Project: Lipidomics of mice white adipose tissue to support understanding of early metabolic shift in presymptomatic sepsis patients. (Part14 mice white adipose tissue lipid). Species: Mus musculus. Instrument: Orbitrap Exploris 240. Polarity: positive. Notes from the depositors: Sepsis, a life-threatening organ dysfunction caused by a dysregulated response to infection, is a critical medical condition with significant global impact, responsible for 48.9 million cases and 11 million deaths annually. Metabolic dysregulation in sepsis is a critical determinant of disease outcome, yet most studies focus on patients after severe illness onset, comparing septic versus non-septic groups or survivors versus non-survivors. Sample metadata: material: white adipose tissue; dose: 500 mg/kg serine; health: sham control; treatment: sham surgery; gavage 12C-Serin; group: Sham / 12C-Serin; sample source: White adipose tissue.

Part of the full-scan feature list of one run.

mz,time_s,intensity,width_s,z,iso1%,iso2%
911.746,1010,1.9e5,5,1,65,-
885.730,1010,1.2e5,4,-,-,-
895.772,1011,4.4e5,5,-,-,-
869.756,1011,2.7e5,5,-,-,-
843.742,1011,2.3e5,7,-,-,-
921.787,1011,2.0e5,6,-,-,-
937.761,1011,1.3e5,5,1,53,-
890.817,1011,1.0e6,6,1,59,-
946.880,1011,8.8e5,5,1,65,24
864.801,1011,6.0e5,6,1,64,-
895.852,1011,3.2e5,4,1,35,-
1322.869,1011,2.1e5,3,2,155,-
922.873,1011,1.3e5,4,-,-,-
916.832,1012,1.0e6,7,1,65,-
838.786,1012,6.0e5,8,1,48,-
972.896,1012,4.5e5,5,1,59,30
1354.251,1013,6.5e5,5,1,97,61
756.690,1013,5.5e5,10,1,52,-
774.690,1013,2.6e5,47,1,37,-
1332.316,1013,1.2e6,3,-,-,-
680.634,1013,8.9e5,4,1,49,13
1026.996,1013,5.9e5,4,1,79,30
1316.295,1013,5.5e5,4,1,96,48
696.607,1013,3.2e5,5,1,53,-
548.504,1013,3.0e5,7,-,-,-
674.672,1013,1.8e5,3,-,-,-
703.710,1013,1.5e5,4,1,63,-
717.725,1013,1.4e5,4,-,-,-
1337.262,1014,4.8e5,5,-,-,-
731.741,1014,1.4e5,3,-,-,-
1359.877,1016,1.4e5,3,2,173,-
930.849,1018,1.0e6,5,1,70,-
986.911,1018,6.4e5,5,1,64,29
925.762,1018,6.1e5,5,1,70,30
935.805,1018,4.7e5,5,1,68,23
951.778,1018,2.6e5,5,1,68,35
934.879,1019,1.3e6,5,1,57,19
909.789,1019,1.3e6,5,1,62,21
883.773,1019,9.4e5,4,1,62,16
946.880,1019,5.0e5,5,1,73,30
899.745,1019,4.4e5,4,1,57,26
920.864,1019,4.2e5,5,1,59,-
957.866,1019,1.2e5,5,-,-,-
852.802,1019,1.0e6,4,1,52,18
908.864,1019,7.0e5,5,1,55,17
857.757,1019,5.3e5,4,1,52,15
873.730,1019,2.1e5,4,1,69,-
895.853,1019,1.5e5,5,-,-,-
866.817,1027,1.7e5,8,-,-,-
932.864,1033,1.3e5,6,-,-,-
906.848,1034,1.4e5,6,1,64,-
901.760,1034,1.3e5,5,1,81,-
880.833,1035,6.1e5,4,1,61,23
936.896,1035,4.1e5,4,1,73,26
885.789,1035,3.2e5,4,1,67,25
922.881,1035,1.8e5,4,1,53,-
894.849,1041,1.2e5,7,-,-,-
964.926,1048,2.8e5,5,1,69,30
913.821,1048,1.9e5,5,1,66,-
908.864,1049,3.9e5,5,1,64,24
922.881,1053,1.4e5,7,1,71,-
978.942,1053,1.2e5,9,1,78,-
936.895,1062,1.8e5,6,1,63,-
992.958,1062,1.2e5,8,1,85,-
950.911,1066,1.4e5,6,1,54,-
872.770,1081,2.6e5,3,-,-,-
874.785,1081,2.5e5,3,1,69,-
898.783,1081,2.4e5,3,1,47,-
900.801,1081,2.2e5,3,-,-,-
902.816,1081,1.8e5,3,-,-,-
930.847,1081,1.6e5,5,-,-,-
876.799,1081,1.6e5,4,-,-,-
840.126,1118,1.5e5,171,-,-,-
902.816,1121,1.3e5,3,-,-,-
874.785,1126,1.4e6,3,1,55,-
898.785,1126,1.3e6,3,-,-,-
872.770,1126,9.8e5,3,1,59,-
848.769,1126,3.3e5,3,-,-,-
634.541,1126,2.0e5,3,-,-,-
488.301,1126,1.5e5,3,-,-,-
1006.720,1130,1.3e5,253,-,-,-
900.800,1131,9.7e5,3,1,59,-
874.786,1131,9.6e5,3,1,53,-
898.785,1131,8.4e5,3,-,-,-
872.770,1131,6.3e5,3,1,68,-
902.815,1131,5.9e5,3,-,-,-
930.848,1131,4.3e5,3,-,-,-
848.770,1131,2.3e5,4,-,-,-
904.831,1131,2.3e5,4,-,-,-
487.393,1140,1.7e5,143,-,-,-
488.301,1153,1.8e5,3,-,-,-
760.226,1154,1.2e5,15,-,-,-
900.802,1155,2.3e5,3,1,56,-
902.816,1155,2.1e5,3,-,-,-
898.785,1155,1.7e5,5,-,-,-
634.541,1155,1.6e5,3,-,-,-
872.770,1155,1.5e5,3,-,-,-
876.800,1155,1.5e5,5,-,-,-
930.848,1155,1.3e5,7,-,-,-
926.688,1172,1.2e5,10,-,-,-
